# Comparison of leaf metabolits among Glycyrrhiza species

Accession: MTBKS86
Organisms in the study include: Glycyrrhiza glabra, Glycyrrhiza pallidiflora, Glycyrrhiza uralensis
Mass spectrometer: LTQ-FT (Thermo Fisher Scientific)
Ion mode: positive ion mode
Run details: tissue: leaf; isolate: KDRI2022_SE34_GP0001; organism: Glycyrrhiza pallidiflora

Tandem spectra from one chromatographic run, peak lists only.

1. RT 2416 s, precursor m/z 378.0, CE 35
INTENSE (50-100%):
310.0

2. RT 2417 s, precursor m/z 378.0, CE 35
INTENSE (50-100%):
310.0

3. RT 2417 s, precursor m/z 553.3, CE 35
INTENSE (50-100%):
483.2
MODERATE (15-50%):
391.4,455.3
FAINT (0-15%):
259.1,331.2,373.3,387.2,484.3,535.3

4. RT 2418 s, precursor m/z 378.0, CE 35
INTENSE (50-100%):
310.0

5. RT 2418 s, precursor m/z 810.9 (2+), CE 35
INTENSE (50-100%):
680.0,736.6
MODERATE (15-50%):
788.1,1164.5
FAINT (0-15%):
665.8,722.6,737.4,1065.5,1165.6,1221.6

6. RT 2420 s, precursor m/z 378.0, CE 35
INTENSE (50-100%):
310.0

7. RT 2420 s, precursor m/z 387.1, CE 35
INTENSE (50-100%):
369.1
FAINT (0-15%):
315.1

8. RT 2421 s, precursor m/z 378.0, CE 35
INTENSE (50-100%):
309.9

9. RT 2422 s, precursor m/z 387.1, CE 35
INTENSE (50-100%):
369.2
FAINT (0-15%):
315.1

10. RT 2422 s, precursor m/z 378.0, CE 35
INTENSE (50-100%):
310.0

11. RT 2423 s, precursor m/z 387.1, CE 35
INTENSE (50-100%):
369.1
FAINT (0-15%):
315.1

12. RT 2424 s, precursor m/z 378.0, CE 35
INTENSE (50-100%):
310.0

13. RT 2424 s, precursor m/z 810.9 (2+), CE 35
INTENSE (50-100%):
736.6
MODERATE (15-50%):
679.8,680.5,788.1,1164.5
FAINT (0-15%):
666.1,722.4,793.6,1065.5,1165.5

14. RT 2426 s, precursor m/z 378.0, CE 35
INTENSE (50-100%):
310.0

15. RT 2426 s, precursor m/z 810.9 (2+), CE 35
INTENSE (50-100%):
736.7
MODERATE (15-50%):
679.9,680.5,788.1,1164.6
FAINT (0-15%):
666.1,722.7,793.2,1065.5,1165.6

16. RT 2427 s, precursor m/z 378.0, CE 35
INTENSE (50-100%):
310.0

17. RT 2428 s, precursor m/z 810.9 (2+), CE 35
INTENSE (50-100%):
680.0,736.6
MODERATE (15-50%):
666.1,788.1,1164.5
FAINT (0-15%):
722.4,737.4,793.2,1065.5,1165.6

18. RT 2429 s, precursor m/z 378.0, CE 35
INTENSE (50-100%):
310.0

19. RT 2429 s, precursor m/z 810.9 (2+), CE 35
INTENSE (50-100%):
680.1,736.6
MODERATE (15-50%):
788.1,1164.5
FAINT (0-15%):
666.1,722.7,737.4,793.2,1065.5,1165.5

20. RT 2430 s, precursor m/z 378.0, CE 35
INTENSE (50-100%):
310.0

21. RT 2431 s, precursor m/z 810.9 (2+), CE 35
INTENSE (50-100%):
679.8,736.4,737.0
MODERATE (15-50%):
666.0,680.5,722.4,788.1,1164.5,1165.6
FAINT (0-15%):
793.5

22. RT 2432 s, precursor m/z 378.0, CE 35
INTENSE (50-100%):
310.0

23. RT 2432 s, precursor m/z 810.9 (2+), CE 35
INTENSE (50-100%):
736.6
MODERATE (15-50%):
679.8,680.5,1164.5
FAINT (0-15%):
665.9,787.9,788.6,1065.5,1165.6,1221.6

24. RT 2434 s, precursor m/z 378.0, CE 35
INTENSE (50-100%):
310.0

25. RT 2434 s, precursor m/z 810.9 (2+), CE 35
INTENSE (50-100%):
736.6
MODERATE (15-50%):
679.9,680.5,722.7,788.1,1164.5
FAINT (0-15%):
666.0,793.2,1065.5,1165.5

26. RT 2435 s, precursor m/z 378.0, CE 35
INTENSE (50-100%):
310.0

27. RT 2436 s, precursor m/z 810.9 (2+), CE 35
INTENSE (50-100%):
680.1,736.6
MODERATE (15-50%):
788.1,1164.5
FAINT (0-15%):
666.1,722.4,737.5,1065.5,1165.5,1221.5

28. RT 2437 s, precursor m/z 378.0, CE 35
INTENSE (50-100%):
310.0

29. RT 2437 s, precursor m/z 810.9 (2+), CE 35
INTENSE (50-100%):
679.9,736.4,737.0
MODERATE (15-50%):
666.1,680.5,788.1,1164.5,1165.6
FAINT (0-15%):
722.4,793.2

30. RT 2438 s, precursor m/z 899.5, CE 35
INTENSE (50-100%):
423.3,581.3
MODERATE (15-50%):
405.4,511.3,599.2,669.2,880.3,881.3
FAINT (0-15%):
570.4,718.7

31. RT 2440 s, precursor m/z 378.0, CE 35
INTENSE (50-100%):
310.0

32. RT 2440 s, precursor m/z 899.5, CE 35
INTENSE (50-100%):
423.4,581.3
MODERATE (15-50%):
405.4,511.3,599.2,669.3
FAINT (0-15%):
493.2,718.7,880.3,881.4

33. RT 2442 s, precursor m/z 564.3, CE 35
INTENSE (50-100%):
432.9,535.0
MODERATE (15-50%):
402.0,433.7,473.0,532.8,546.2,547.4,552.4,554.9

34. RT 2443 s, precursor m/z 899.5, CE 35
INTENSE (50-100%):
423.3,581.3
MODERATE (15-50%):
405.4,511.2,599.3
FAINT (0-15%):
365.3,441.4,669.3,880.3,881.5

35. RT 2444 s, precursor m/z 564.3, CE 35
INTENSE (50-100%):
433.3,505.2,534.9,542.7,555.1
MODERATE (15-50%):
491.2,503.8,532.4,533.3,537.4

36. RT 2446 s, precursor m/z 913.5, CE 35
INTENSE (50-100%):
768.5,894.5,895.5
MODERATE (15-50%):
569.3,570.4,583.3,741.4,826.6,827.5,866.6

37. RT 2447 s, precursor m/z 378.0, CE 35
INTENSE (50-100%):
310.0

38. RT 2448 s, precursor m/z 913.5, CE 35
INTENSE (50-100%):
741.4,826.4,894.5,895.5
MODERATE (15-50%):
570.5,583.3,711.5,724.4,768.5,827.5

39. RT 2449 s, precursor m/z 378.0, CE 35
INTENSE (50-100%):
310.0

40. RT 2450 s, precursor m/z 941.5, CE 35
INTENSE (50-100%):
631.3,923.5
MODERATE (15-50%):
632.3,712.5,779.5,855.5,867.4,895.4,897.4,922.8

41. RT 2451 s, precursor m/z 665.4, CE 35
INTENSE (50-100%):
453.3,467.2,647.2
MODERATE (15-50%):
439.2,485.3,503.1,601.4,621.4,633.4
FAINT (0-15%):
503.9

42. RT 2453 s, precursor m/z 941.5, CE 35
INTENSE (50-100%):
923.4
MODERATE (15-50%):
608.7,631.4,779.4,855.3,895.0,897.5,909.3,922.4,924.2

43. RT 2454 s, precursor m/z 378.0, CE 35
INTENSE (50-100%):
309.9

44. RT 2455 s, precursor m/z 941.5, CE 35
INTENSE (50-100%):
923.3
MODERATE (15-50%):
615.1,631.0,779.4,855.5,895.3,897.5,922.3
FAINT (0-15%):
647.2,907.2

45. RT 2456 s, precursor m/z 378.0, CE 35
INTENSE (50-100%):
310.0

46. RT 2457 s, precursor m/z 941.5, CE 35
INTENSE (50-100%):
895.4,923.5
MODERATE (15-50%):
597.3,627.3,631.4,713.4,779.2,855.5,897.3,922.7

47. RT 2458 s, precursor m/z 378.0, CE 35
INTENSE (50-100%):
309.9

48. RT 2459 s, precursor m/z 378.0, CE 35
INTENSE (50-100%):
310.0

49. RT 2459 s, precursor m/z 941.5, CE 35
INTENSE (50-100%):
895.4,923.4
MODERATE (15-50%):
439.2,597.2,631.3,713.4,779.3,795.1,855.4,922.4

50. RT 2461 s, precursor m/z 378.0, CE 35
INTENSE (50-100%):
309.9

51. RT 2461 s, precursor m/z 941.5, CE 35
INTENSE (50-100%):
855.4,895.4,923.6
MODERATE (15-50%):
439.3,597.2,631.3,713.4,779.5,795.0,922.6

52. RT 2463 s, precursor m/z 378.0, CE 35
INTENSE (50-100%):
310.0

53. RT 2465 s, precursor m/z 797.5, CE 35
INTENSE (50-100%):
423.3,441.3,599.3
MODERATE (15-50%):
581.4,617.1
FAINT (0-15%):
405.4,571.3,572.4,778.7,779.5

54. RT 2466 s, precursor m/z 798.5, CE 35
INTENSE (50-100%):
423.3,441.2,599.2
MODERATE (15-50%):
581.3,617.0
FAINT (0-15%):
405.4,600.2,634.9,779.4,780.4

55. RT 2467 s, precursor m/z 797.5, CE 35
INTENSE (50-100%):
423.3,441.3,599.2
MODERATE (15-50%):
581.4,617.0
FAINT (0-15%):
365.3,405.3,779.5

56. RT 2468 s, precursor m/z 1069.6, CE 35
INTENSE (50-100%):
713.4,782.5,907.4,940.3,951.9,998.4,1007.7,1041.8
MODERATE (15-50%):
508.4,788.7

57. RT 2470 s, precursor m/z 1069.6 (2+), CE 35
INTENSE (50-100%):
713.4,731.6,923.4,983.3,1051.3
MODERATE (15-50%):
553.2,748.7,951.8,1023.6,1049.3

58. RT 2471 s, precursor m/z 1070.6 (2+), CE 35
INTENSE (50-100%):
658.2,714.4,870.8,1024.7,1053.8
MODERATE (15-50%):
535.2,545.2,729.3,867.9,1051.8

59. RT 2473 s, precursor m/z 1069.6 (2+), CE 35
INTENSE (50-100%):
508.2,1041.5
MODERATE (15-50%):
613.6,741.4,769.4,804.7,813.4,865.4,971.7,1023.5

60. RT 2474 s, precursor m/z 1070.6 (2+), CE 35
INTENSE (50-100%):
552.3,713.3,741.9,908.5,926.5,941.7,971.7,998.7,1052.3
MODERATE (15-50%):
786.5

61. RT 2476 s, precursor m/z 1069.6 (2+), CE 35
INTENSE (50-100%):
551.5,864.3,951.6,1023.5,1040.8,1042.1
MODERATE (15-50%):
907.7,923.5,957.7,997.6

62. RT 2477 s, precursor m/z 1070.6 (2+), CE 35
INTENSE (50-100%):
581.3,759.5,773.2,934.3,968.5,1052.5
MODERATE (15-50%):
380.4,796.2,892.4,984.8

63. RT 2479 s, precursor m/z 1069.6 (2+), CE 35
INTENSE (50-100%):
732.6,771.4,864.9,866.6,907.2,915.5,951.6,1023.8,1051.7
MODERATE (15-50%):
719.7

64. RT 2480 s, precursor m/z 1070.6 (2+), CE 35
INTENSE (50-100%):
731.2,926.7,941.3,983.8,1052.3
MODERATE (15-50%):
828.4,829.8,908.4,1024.7,1041.6

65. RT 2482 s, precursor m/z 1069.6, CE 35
INTENSE (50-100%):
778.4,859.5,1051.5
MODERATE (15-50%):
727.3,824.3,865.7,866.7,867.7,908.8,1023.6

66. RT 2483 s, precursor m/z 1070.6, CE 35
INTENSE (50-100%):
867.9,941.3,1026.6,1034.6
MODERATE (15-50%):
615.5,742.7,745.5,952.9,1021.5,1052.6

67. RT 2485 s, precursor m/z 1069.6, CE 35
INTENSE (50-100%):
731.4,778.1,940.6
MODERATE (15-50%):
409.4,569.5,922.7,937.1,939.2,998.5,1001.4

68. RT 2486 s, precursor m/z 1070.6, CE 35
INTENSE (50-100%):
781.9,801.5,842.4,868.6,896.8,908.0,995.3,1052.3
MODERATE (15-50%):
714.1,812.7

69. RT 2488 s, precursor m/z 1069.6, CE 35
INTENSE (50-100%):
778.5,907.6
MODERATE (15-50%):
695.2,731.3,861.9,939.7,940.6,951.5,993.2,1051.7

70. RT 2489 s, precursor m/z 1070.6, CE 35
INTENSE (50-100%):
908.3,1052.4
MODERATE (15-50%):
691.6,788.4,826.4,890.5,923.0,926.5,941.6,1042.7

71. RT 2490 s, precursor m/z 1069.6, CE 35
INTENSE (50-100%):
731.5,1051.4
MODERATE (15-50%):
569.4,741.5,747.6,813.9,865.4,907.2,931.5,1025.6

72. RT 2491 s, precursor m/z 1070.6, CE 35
INTENSE (50-100%):
519.5,714.5,732.5,776.8,791.7,1052.5
MODERATE (15-50%):
617.0,731.5,863.7,1054.0

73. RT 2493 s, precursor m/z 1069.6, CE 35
INTENSE (50-100%):
698.1,731.6,866.9,951.6,998.7,1025.6,1040.6,1051.4
MODERATE (15-50%):
864.8,888.6

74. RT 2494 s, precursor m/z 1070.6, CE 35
INTENSE (50-100%):
731.3,779.3,941.4,1024.7,1052.6
MODERATE (15-50%):
691.7,732.5,778.3,908.5,1053.5

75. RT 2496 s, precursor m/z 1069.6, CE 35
INTENSE (50-100%):
731.5,866.2,952.7,997.0,1040.5,1041.4
MODERATE (15-50%):
576.6,741.4,998.4,1025.4

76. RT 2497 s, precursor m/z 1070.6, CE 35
INTENSE (50-100%):
779.4,908.4,941.5
MODERATE (15-50%):
691.6,731.3,732.4,778.3,907.5,940.4,1052.2

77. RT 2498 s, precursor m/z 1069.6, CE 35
INTENSE (50-100%):
731.4,778.3,907.4,997.7,1041.5
MODERATE (15-50%):
618.6,940.4,951.7,952.5,998.8

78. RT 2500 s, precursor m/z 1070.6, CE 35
INTENSE (50-100%):
779.5,908.4,941.2
MODERATE (15-50%):
619.4,691.4,731.4,732.4,778.5,942.2,1052.3

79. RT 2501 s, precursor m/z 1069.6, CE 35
INTENSE (50-100%):
778.4,940.5,1023.4
MODERATE (15-50%):
618.5,731.4,893.7,907.3,913.6,983.7,1051.3

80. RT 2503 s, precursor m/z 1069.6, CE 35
INTENSE (50-100%):
778.2,907.5,940.4,998.4
MODERATE (15-50%):
951.8,952.8,983.6,1040.8,1041.7,1051.3

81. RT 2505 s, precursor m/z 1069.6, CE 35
INTENSE (50-100%):
731.6,761.4,907.1,951.0,969.6,983.4,998.6,1051.3
MODERATE (15-50%):
778.4,997.5

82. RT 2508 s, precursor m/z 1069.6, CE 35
INTENSE (50-100%):
731.3,983.4,1041.3
MODERATE (15-50%):
393.6,508.4,871.7,907.6,971.4,1025.6,1051.4

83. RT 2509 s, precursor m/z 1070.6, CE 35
INTENSE (50-100%):
691.4,761.0,779.2,908.5,940.5,941.4,984.5,1052.4
MODERATE (15-50%):
915.8,954.0

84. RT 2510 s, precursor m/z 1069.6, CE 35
INTENSE (50-100%):
907.2,940.4,983.5,1040.8,1041.7,1051.6
MODERATE (15-50%):
724.5,751.4,857.3,1023.0

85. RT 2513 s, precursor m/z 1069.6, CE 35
INTENSE (50-100%):
940.5,983.5,1051.2
MODERATE (15-50%):
787.5,907.2,937.4,941.5,981.6,1023.3,1051.9

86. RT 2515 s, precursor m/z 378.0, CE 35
INTENSE (50-100%):
310.0

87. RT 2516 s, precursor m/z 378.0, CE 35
INTENSE (50-100%):
310.0

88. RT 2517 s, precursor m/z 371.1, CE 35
INTENSE (50-100%):
353.2
FAINT (0-15%):
299.1

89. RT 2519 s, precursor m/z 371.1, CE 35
INTENSE (50-100%):
353.2
FAINT (0-15%):
299.1

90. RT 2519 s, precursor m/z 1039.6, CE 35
INTENSE (50-100%):
713.3,877.6,924.6,941.5,953.4,993.5
MODERATE (15-50%):
729.5,867.5,933.0,1021.7

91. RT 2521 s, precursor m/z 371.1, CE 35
INTENSE (50-100%):
353.2
FAINT (0-15%):
299.1

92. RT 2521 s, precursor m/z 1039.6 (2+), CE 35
INTENSE (50-100%):
877.4,1021.4
MODERATE (15-50%):
697.4,711.3,713.5,723.0,729.4,924.9,941.5,953.5

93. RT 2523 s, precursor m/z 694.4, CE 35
INTENSE (50-100%):
353.3,469.5,497.2,650.4,659.3
MODERATE (15-50%):
243.4,470.5,515.1,533.4,676.8

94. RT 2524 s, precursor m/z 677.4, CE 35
INTENSE (50-100%):
339.3,427.4,543.4,641.3,659.4
MODERATE (15-50%):
283.2,375.4,377.1,605.2,615.6

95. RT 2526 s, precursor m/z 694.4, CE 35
INTENSE (50-100%):
353.2,497.3,659.2
MODERATE (15-50%):
261.2,335.3,496.6,514.9,650.4,676.8
FAINT (0-15%):
470.6

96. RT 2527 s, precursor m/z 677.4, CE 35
INTENSE (50-100%):
465.2,649.3,659.4
MODERATE (15-50%):
358.7,429.4,452.9,467.0,515.5,557.4,619.3

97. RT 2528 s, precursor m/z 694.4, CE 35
INTENSE (50-100%):
353.5,497.3,659.2
MODERATE (15-50%):
467.3,482.3,514.5,623.6,662.4,676.1,677.5

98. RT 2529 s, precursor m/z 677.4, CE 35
INTENSE (50-100%):
628.5,659.3
MODERATE (15-50%):
395.3,465.2,481.3,596.9,633.4
FAINT (0-15%):
558.6,635.0,663.3

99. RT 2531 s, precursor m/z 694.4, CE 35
INTENSE (50-100%):
453.5,456.4,468.2,470.3,471.4,579.8,665.4,676.4,677.4,679.4

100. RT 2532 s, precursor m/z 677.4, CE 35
INTENSE (50-100%):
515.4,633.3,659.4
MODERATE (15-50%):
465.1,481.5,491.3,509.2,557.4,585.4,645.4

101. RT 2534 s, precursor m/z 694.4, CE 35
INTENSE (50-100%):
471.0,481.0,482.4,650.4
MODERATE (15-50%):
371.5,391.4,413.5,532.3,535.6,658.6

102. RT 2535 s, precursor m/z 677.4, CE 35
INTENSE (50-100%):
659.1
MODERATE (15-50%):
465.2,471.5,515.2,541.2,619.6,633.1,649.4,659.8,668.0

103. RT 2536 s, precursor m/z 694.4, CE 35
INTENSE (50-100%):
453.4,482.3,650.3
MODERATE (15-50%):
454.3,481.3,533.1,618.2,658.1,659.3,676.1

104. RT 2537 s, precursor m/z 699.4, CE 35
INTENSE (50-100%):
537.3
FAINT (0-15%):
365.1,538.4

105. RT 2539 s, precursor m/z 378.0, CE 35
INTENSE (50-100%):
310.0

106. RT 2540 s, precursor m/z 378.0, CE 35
INTENSE (50-100%):
310.0

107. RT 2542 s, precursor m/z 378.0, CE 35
INTENSE (50-100%):
310.0

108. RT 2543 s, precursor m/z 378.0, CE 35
INTENSE (50-100%):
310.0

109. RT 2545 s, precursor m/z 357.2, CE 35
INTENSE (50-100%):
339.2

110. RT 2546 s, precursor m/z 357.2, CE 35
INTENSE (50-100%):
339.2

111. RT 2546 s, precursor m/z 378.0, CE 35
INTENSE (50-100%):
310.0

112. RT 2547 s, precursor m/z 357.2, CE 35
INTENSE (50-100%):
339.2

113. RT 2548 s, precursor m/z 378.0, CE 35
INTENSE (50-100%):
310.0

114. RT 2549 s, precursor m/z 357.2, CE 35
INTENSE (50-100%):
339.2

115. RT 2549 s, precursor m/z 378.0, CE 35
INTENSE (50-100%):
310.0

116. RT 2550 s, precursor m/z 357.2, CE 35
INTENSE (50-100%):
339.1

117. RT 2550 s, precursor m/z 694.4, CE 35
INTENSE (50-100%):
650.0,676.2
MODERATE (15-50%):
261.2,398.4,453.4,474.1,603.2,650.7,658.2,677.4

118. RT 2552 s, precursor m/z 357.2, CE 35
INTENSE (50-100%):
339.2
